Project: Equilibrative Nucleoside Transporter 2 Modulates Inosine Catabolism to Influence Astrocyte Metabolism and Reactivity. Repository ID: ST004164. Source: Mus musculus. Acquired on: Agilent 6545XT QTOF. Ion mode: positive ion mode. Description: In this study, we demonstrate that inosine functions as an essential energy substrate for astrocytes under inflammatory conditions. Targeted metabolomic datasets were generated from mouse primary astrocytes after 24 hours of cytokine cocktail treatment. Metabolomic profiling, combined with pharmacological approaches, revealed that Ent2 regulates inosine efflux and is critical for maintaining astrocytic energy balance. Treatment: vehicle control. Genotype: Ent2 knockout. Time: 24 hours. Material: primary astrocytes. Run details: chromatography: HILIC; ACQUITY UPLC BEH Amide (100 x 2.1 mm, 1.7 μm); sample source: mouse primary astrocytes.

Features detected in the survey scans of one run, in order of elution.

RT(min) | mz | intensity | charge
1.26 | 226.158 | 5.9e2 | -
1.26 | 191.154 | 5.7e2 | -
1.26 | 135.104 | 5.6e2 | -
1.26 | 390.918 | 5.1e2 | -
1.26 | 374.944 | 5.0e2 | -
1.26 | 483.024 | 4.7e2 | -
1.26 | 205.134 | 4.5e2 | -
1.26 | 208.169 | 4.3e2 | -
1.26 | 430.300 | 4.0e2 | -
1.26 | 147.091 | 3.9e2 | -
1.26 | 224.200 | 3.7e2 | -
1.26 | 238.181 | 3.6e2 | -
1.26 | 240.195 | 3.3e2 | -
1.26 | 226.180 | 2.4e2 | -
1.27 | 162.127 | 1.6e3 | -
1.27 | 107.072 | 1.5e3 | -
1.27 | 74.096 | 1.5e3 | -
1.27 | 148.112 | 1.5e3 | -
1.27 | 103.086 | 1.4e3 | -
1.27 | 152.107 | 1.2e3 | -
1.27 | 83.050 | 1.2e3 | -
1.27 | 154.123 | 1.2e3 | -
1.27 | 124.086 | 1.2e3 | -
1.27 | 120.081 | 1.2e3 | -
1.27 | 81.070 | 1.2e3 | -
1.27 | 79.054 | 1.1e3 | -
1.27 | 178.158 | 1.1e3 | -
1.27 | 372.139 | 1.0e3 | -
1.27 | 102.091 | 9.7e2 | -
1.27 | 134.096 | 9.6e2 | -
1.27 | 212.143 | 9.6e2 | -
1.27 | 139.075 | 8.7e2 | -
1.27 | 101.060 | 8.6e2 | -
1.27 | 84.003 | 8.0e2 | -
1.27 | 114.091 | 7.9e2 | -
1.27 | 141.091 | 6.0e2 | -
1.27 | 329.156 | 5.2e2 | -
1.27 | 180.101 | 4.6e2 | -
1.27 | 222.149 | 4.0e2 | -
1.27 | 193.142 | 3.3e2 | -
1.27 | 178.873 | 3.3e2 | -
1.27 | 70.995 | 3.0e2 | -
1.27 | 204.139 | 2.8e2 | -
1.28 | 77.038 | 1.6e3 | -
1.28 | 100.075 | 1.4e3 | -
1.28 | 198.148 | 1.2e3 | -
1.28 | 128.106 | 9.9e2 | -
1.28 | 113.060 | 9.4e2 | -
1.28 | 182.153 | 7.5e2 | -
1.28 | 198.126 | 6.7e2 | -
1.28 | 107.085 | 6.1e2 | -
1.28 | 109.076 | 5.6e2 | -
1.28 | 93.070 | 5.5e2 | -
1.28 | 140.107 | 5.2e2 | -
1.28 | 124.111 | 5.1e2 | -
1.28 | 102.037 | 5.1e2 | -
1.28 | 131.082 | 4.9e2 | -
1.29 | 297.190 | 1.4e3 | -
1.29 | 281.160 | 1.4e3 | -
1.29 | 96.068 | 1.3e3 | -
1.29 | 309.155 | 1.3e3 | -
1.29 | 247.019 | 1.2e3 | -
1.29 | 249.135 | 9.9e2 | -
1.29 | 96.044 | 7.8e2 | -
1.29 | 95.060 | 7.4e2 | -
1.29 | 171.988 | 6.7e2 | -
1.29 | 94.064 | 4.6e2 | -
1.29 | 526.290 | 1.7e3 | -
1.29 | 74.060 | 1.7e3 | -
1.29 | 414.762 | 1.6e3 | -
1.29 | 115.056 | 1.5e3 | -
1.29 | 544.339 | 1.5e3 | -
1.29 | 370.735 | 1.5e3 | -
1.29 | 428.248 | 1.5e3 | -
1.29 | 297.101 | 1.4e3 | -
1.29 | 437.234 | 1.4e3 | -
1.29 | 459.282 | 1.4e3 | -
1.29 | 98.060 | 1.4e3 | -
1.29 | 159.082 | 1.2e3 | -
1.29 | 496.338 | 1.2e3 | -
1.29 | 148.043 | 1.1e3 | -
1.29 | 341.216 | 1.1e3 | -
1.29 | 289.012 | 1.1e3 | -
1.29 | 329.007 | 1.0e3 | -
1.29 | 153.138 | 1.0e3 | -
1.29 | 93.011 | 9.3e2 | -
1.29 | 221.139 | 9.2e2 | -
1.29 | 443.272 | 9.1e2 | -
1.29 | 285.228 | 8.2e2 | -
1.29 | 621.390 | 7.3e2 | -
1.29 | 172.144 | 7.0e2 | -
1.29 | 169.133 | 6.5e2 | -
1.29 | 487.298 | 5.6e2 | -
1.29 | 56.049 | 5.6e2 | -
1.29 | 116.071 | 5.1e2 | -
1.29 | 112.076 | 5.0e2 | -
1.29 | 131.070 | 4.6e2 | -
1.29 | 98.006 | 4.3e2 | -
1.29 | 197.074 | 4.1e2 | -
1.30 | 60.056 | 1.6e3 | -
1.30 | 461.132 | 1.6e3 | -
1.30 | 131.027 | 1.4e3 | -
1.30 | 283.949 | 1.2e3 | -
1.30 | 524.272 | 1.2e3 | -
1.30 | 340.258 | 1.1e3 | -
1.30 | 87.044 | 1.1e3 | -
1.30 | 255.955 | 1.0e3 | -
1.30 | 114.056 | 1.0e3 | -
1.30 | 226.928 | 9.6e2 | -
1.30 | 168.065 | 8.9e2 | -
1.30 | 171.149 | 8.1e2 | -
1.30 | 84.986 | 7.9e2 | -
1.30 | 310.222 | 7.6e2 | -
1.30 | 121.034 | 7.4e2 | -
1.30 | 78.034 | 6.3e2 | -
1.30 | 480.308 | 5.9e2 | -
1.30 | 127.086 | 5.6e2 | -
1.30 | 509.311 | 5.1e2 | -
1.30 | 551.324 | 3.3e2 | -
1.31 | 163.042 | 1.2e3 | -
1.31 | 76.009 | 1.1e3 | -
1.31 | 145.032 | 7.9e2 | -
1.31 | 182.190 | 7.7e2 | -
1.31 | 473.792 | 7.1e2 | -
1.32 | 459.626 | 1.3e3 | 3
1.32 | 438.279 | 1.1e3 | -
1.32 | 577.029 | 1.0e3 | -
1.32 | 299.985 | 7.2e2 | -
1.32 | 517.818 | 6.3e2 | -
1.32 | 444.952 | 6.2e2 | -
1.32 | 682.900 | 5.8e2 | -
1.32 | 561.845 | 5.0e2 | -
1.32 | 105.954 | 4.3e2 | -
1.33 | 547.679 | 1.6e3 | 3
1.33 | 812.500 | 1.5e3 | 2
1.33 | 562.689 | 1.2e3 | -
1.33 | 834.514 | 9.2e2 | 2
1.33 | 533.673 | 8.0e2 | -
1.33 | 267.145 | 7.5e2 | -
1.33 | 489.646 | 7.4e2 | -
1.33 | 272.975 | 6.6e2 | -
1.34 | 253.201 | 1.4e3 | -
1.34 | 103.955 | 1.2e3 | -
1.34 | 108.988 | 9.8e2 | -
1.34 | 138.938 | 8.9e2 | -
1.34 | 285.097 | 8.0e2 | -
1.34 | 591.704 | 6.3e2 | -
1.35 | 201.102 | 1.3e3 | -
1.35 | 132.065 | 1.1e3 | -
1.35 | 399.346 | 5.8e2 | -
1.35 | 140.937 | 5.0e2 | -
1.35 | 200.139 | 4.8e2 | -
1.35 | 247.113 | 3.4e2 | -
1.35 | 269.093 | 2.7e2 | -
1.36 | 531.815 | 3.8e2 | -
1.36 | 291.141 | 3.6e2 | -
1.36 | 176.875 | 3.0e2 | -
1.37 | 100.040 | 1.0e3 | -
1.37 | 496.303 | 9.0e2 | 2
1.37 | 208.117 | 5.9e2 | -
1.37 | 509.803 | 4.0e2 | -
1.37 | 782.973 | 3.6e2 | 2
1.37 | 213.103 | 3.5e2 | -
1.37 | 597.854 | 3.2e2 | -
1.38 | 244.190 | 1.3e3 | -
1.38 | 738.445 | 1.2e3 | 2
1.38 | 115.076 | 7.4e2 | -
1.38 | 518.818 | 7.3e2 | -
1.38 | 208.170 | 6.9e2 | -
1.38 | 616.384 | 6.8e2 | 3
1.38 | 206.102 | 6.7e2 | -
1.38 | 760.459 | 6.0e2 | 2
1.38 | 269.158 | 5.6e2 | -
1.38 | 209.154 | 4.2e2 | -
1.38 | 139.050 | 4.0e2 | -
1.38 | 163.148 | 4.0e2 | -
1.38 | 199.191 | 3.5e2 | -
1.38 | 143.117 | 3.1e2 | -
1.39 | 198.186 | 1.1e3 | -
1.39 | 601.708 | 8.1e2 | 3
1.39 | 203.139 | 8.0e2 | -
1.39 | 631.059 | 7.6e2 | 3
1.39 | 587.033 | 6.8e2 | 3
1.39 | 572.358 | 6.0e2 | 3
1.39 | 660.410 | 5.9e2 | 3
1.39 | 675.084 | 5.5e2 | -
1.39 | 146.081 | 5.1e2 | -
1.39 | 83.085 | 4.7e2 | -
1.39 | 543.007 | 4.6e2 | -
1.39 | 165.092 | 2.3e2 | -
1.39 | 84.045 | 1.2e3 | -
1.39 | 673.411 | 7.7e2 | -
1.39 | 82.998 | 6.0e2 | -
1.39 | 557.682 | 5.5e2 | 3
1.39 | 782.471 | 4.7e2 | 1
1.39 | 739.450 | 4.4e2 | -
1.39 | 413.265 | 3.1e2 | -
1.39 | 88.076 | 3.0e2 | -
1.40 | 225.132 | 7.0e2 | -
1.40 | 704.436 | 3.4e2 | -
1.40 | 689.762 | 3.4e2 | 3
1.40 | 228.193 | 3.2e2 | -
1.41 | 645.734 | 5.9e2 | 3
1.41 | 144.012 | 4.0e2 | -
1.42 | 144.065 | 8.7e2 | -
1.42 | 153.091 | 5.5e2 | -
1.42 | 142.122 | 4.1e2 | -
1.42 | 421.328 | 4.1e2 | -
1.42 | 135.082 | 3.6e2 | -
1.42 | 161.093 | 3.3e2 | -
1.42 | 85.910 | 3.1e2 | -
1.43 | 155.117 | 1.6e3 | -
1.43 | 276.976 | 7.8e2 | -
1.43 | 174.044 | 6.3e2 | -
1.43 | 269.059 | 4.4e2 | -
1.43 | 123.116 | 4.3e2 | -
1.43 | 155.070 | 4.2e2 | -
1.43 | 131.038 | 4.2e2 | -
1.43 | 250.987 | 3.2e2 | -
1.43 | 101.071 | 2.9e2 | -
1.44 | 277.163 | 6.7e2 | -
1.44 | 288.216 | 6.3e2 | -
1.44 | 355.040 | 4.8e2 | -
1.44 | 271.074 | 4.8e2 | -
1.44 | 96.080 | 4.5e2 | -
1.44 | 107.049 | 3.1e2 | -
1.44 | 90.110 | 2.6e2 | -
1.44 | 86.060 | 1.4e3 | -
1.44 | 191.070 | 1.2e3 | -
1.44 | 74.060 | 1.0e3 | -
1.44 | 113.071 | 8.1e2 | -
1.44 | 223.976 | 5.4e2 | -
1.44 | 137.097 | 5.3e2 | -
1.44 | 157.169 | 4.6e2 | -
1.44 | 222.113 | 4.3e2 | -
1.44 | 113.115 | 3.6e2 | -
1.44 | 239.127 | 3.5e2 | -
1.44 | 75.092 | 3.2e2 | -
1.45 | 383.989 | 9.9e2 | -
1.45 | 83.050 | 5.0e2 | -
1.45 | 109.064 | 5.0e2 | -
1.45 | 54.034 | 4.2e2 | -
1.45 | 391.284 | 3.7e2 | -
1.45 | 116.071 | 3.4e2 | -
1.45 | 94.064 | 3.4e2 | -
1.45 | 327.179 | 2.9e2 | -
1.45 | 59.049 | 2.7e2 | -
1.46 | 104.071 | 1.2e3 | -
1.46 | 404.086 | 7.1e2 | -
1.46 | 226.928 | 4.7e2 | -
1.46 | 252.157 | 3.1e2 | -
1.47 | 111.044 | 1.3e3 | -
1.47 | 336.974 | 7.5e2 | -
1.47 | 269.197 | 5.6e2 | -
1.47 | 212.164 | 4.9e2 | -
1.47 | 258.181 | 3.5e2 | -
1.47 | 425.362 | 3.2e2 | -
1.47 | 85.028 | 3.1e2 | -
1.48 | 170.091 | 5.9e2 | -
1.48 | 205.119 | 4.6e2 | -
1.48 | 308.139 | 4.1e2 | -
1.48 | 414.269 | 3.8e2 | -
1.49 | 467.245 | 1.0e3 | -
1.49 | 241.030 | 8.6e2 | -
1.49 | 371.264 | 6.1e2 | -
1.49 | 329.156 | 3.4e2 | -
1.50 | 306.976 | 4.7e2 | -
1.51 | 150.112 | 1.3e3 | -
1.51 | 263.012 | 8.4e2 | -
1.51 | 393.245 | 5.6e2 | -
1.51 | 322.950 | 4.2e2 | -
1.51 | 503.036 | 3.5e2 | -
1.51 | 302.966 | 2.9e2 | -
1.52 | 129.023 | 1.3e3 | -
1.52 | 525.016 | 4.2e2 | -
1.52 | 562.972 | 4.0e2 | -
1.54 | 316.942 | 3.9e2 | -
1.56 | 217.104 | 2.6e2 | -
1.57 | 130.141 | 8.5e2 | -
1.57 | 159.007 | 5.3e2 | -
1.57 | 75.091 | 3.6e2 | -
1.57 | 444.278 | 3.2e2 | -
1.58 | 143.030 | 7.7e2 | -
1.59 | 85.910 | 3.7e2 | -
1.61 | 213.032 | 7.3e2 | -
1.62 | 111.055 | 3.5e2 | -
1.62 | 400.253 | 3.3e2 | -
1.64 | 160.901 | 8.7e2 | -
1.64 | 115.076 | 3.6e2 | -
1.65 | 84.045 | 1.2e3 | -
1.65 | 124.076 | 4.5e2 | -
1.65 | 99.055 | 3.9e2 | -
1.66 | 200.094 | 7.0e2 | -
1.67 | 80.050 | 1.0e3 | -
1.67 | 139.075 | 4.7e2 | -
1.68 | 168.065 | 6.5e2 | -
1.69 | 144.085 | 1.1e3 | -
1.69 | 130.086 | 5.1e2 | -
1.69 | 112.095 | 3.5e2 | -
1.69 | 98.060 | 3.3e2 | -
1.69 | 393.285 | 3.6e2 | -
1.69 | 199.191 | 2.6e2 | -
1.70 | 167.106 | 6.9e2 | -
1.70 | 149.082 | 3.6e2 | -
1.70 | 110.058 | 3.5e2 | -
1.71 | 223.976 | 5.4e2 | -
1.71 | 77.014 | 3.6e2 | -
1.71 | 229.100 | 2.7e2 | -
1.72 | 312.976 | 4.3e2 | -
1.72 | 142.122 | 3.7e2 | -
1.73 | 82.040 | 5.1e2 | -
1.73 | 288.289 | 3.3e2 | -
1.73 | 344.018 | 3.2e2 | -
1.73 | 250.891 | 3.0e2 | -
1.74 | 94.065 | 2.7e2 | -
1.74 | 178.134 | 1.1e3 | -
1.74 | 157.169 | 4.4e2 | -
1.74 | 261.189 | 3.7e2 | -
1.74 | 180.101 | 2.7e2 | -
1.75 | 200.037 | 8.5e2 | -
1.76 | 111.043 | 3.3e2 | -
1.76 | 181.058 | 3.0e2 | -
1.77 | 150.112 | 1.6e3 | -
1.77 | 111.055 | 5.6e2 | -
1.77 | 144.011 | 3.7e2 | -
1.77 | 466.219 | 3.4e2 | -
1.77 | 132.102 | 3.2e2 | -
1.78 | 196.082 | 1.5e3 | -
1.78 | 122.096 | 3.9e2 | -
1.79 | 81.070 | 6.9e2 | -
1.79 | 105.953 | 4.6e2 | -
1.79 | 85.910 | 3.5e2 | -
1.79 | 185.126 | 2.6e2 | -
1.79 | 93.070 | 4.9e2 | -
1.79 | 317.200 | 4.5e2 | -
1.79 | 183.102 | 4.4e2 | -
1.79 | 117.110 | 4.1e2 | -
1.79 | 227.126 | 3.9e2 | -
1.80 | 339.140 | 8.7e2 | -
1.80 | 237.196 | 4.4e2 | -
1.80 | 95.024 | 4.0e2 | -
1.81 | 123.081 | 1.1e3 | -
1.81 | 86.071 | 8.6e2 | -
1.81 | 113.059 | 6.1e2 | -
1.81 | 153.091 | 4.6e2 | -
1.81 | 386.237 | 3.9e2 | -
1.82 | 103.955 | 1.0e3 | -
1.82 | 110.096 | 6.3e2 | -
1.82 | 248.064 | 4.7e2 | -
1.82 | 95.060 | 3.8e2 | -
1.82 | 262.980 | 2.9e2 | -
1.82 | 290.123 | 2.8e2 | -
1.83 | 97.065 | 1.3e3 | -
1.83 | 86.060 | 1.0e3 | -
1.83 | 122.081 | 9.8e2 | -
1.83 | 152.070 | 7.9e2 | -
1.83 | 198.196 | 5.7e2 | -
1.83 | 70.065 | 5.0e2 | -
1.83 | 100.076 | 3.4e2 | -
1.83 | 247.074 | 9.2e2 | -
1.83 | 169.085 | 5.2e2 | -
1.83 | 79.054 | 4.6e2 | -
1.83 | 225.131 | 4.2e2 | -
1.83 | 208.071 | 3.6e2 | -
1.83 | 123.116 | 3.3e2 | -
1.83 | 299.015 | 2.8e2 | -
1.84 | 99.044 | 6.2e2 | -
1.84 | 77.038 | 6.1e2 | -
1.84 | 109.101 | 5.1e2 | -
1.84 | 281.159 | 4.5e2 | -
1.84 | 196.144 | 3.5e2 | -
1.84 | 325.187 | 3.1e2 | -
1.84 | 155.107 | 3.0e2 | -
1.84 | 155.069 | 2.5e2 | -
1.85 | 93.044 | 1.1e3 | -
1.85 | 175.001 | 8.3e2 | -
1.85 | 83.085 | 4.5e2 | -
1.85 | 370.106 | 3.6e2 | -
1.85 | 342.211 | 3.4e2 | -
1.86 | 239.015 | 1.4e3 | -
1.86 | 104.071 | 7.8e2 | -
1.86 | 96.922 | 5.6e2 | -
1.86 | 240.102 | 5.3e2 | -
1.86 | 222.112 | 4.5e2 | -
1.86 | 152.022 | 3.5e2 | -
1.86 | 182.030 | 3.3e2 | -
1.87 | 231.080 | 1.6e3 | -
1.87 | 103.086 | 1.3e3 | -
1.87 | 213.068 | 9.3e2 | -
1.87 | 120.019 | 8.8e2 | -
1.87 | 101.060 | 6.0e2 | -
1.87 | 376.183 | 5.5e2 | -
1.87 | 427.377 | 4.5e2 | -
1.87 | 55.054 | 4.5e2 | -
1.87 | 100.112 | 3.8e2 | -
1.87 | 141.090 | 3.6e2 | -
1.87 | 195.137 | 3.1e2 | -
1.88 | 272.185 | 1.0e3 | -
1.88 | 80.948 | 8.5e2 | -
1.88 | 112.895 | 7.8e2 | -
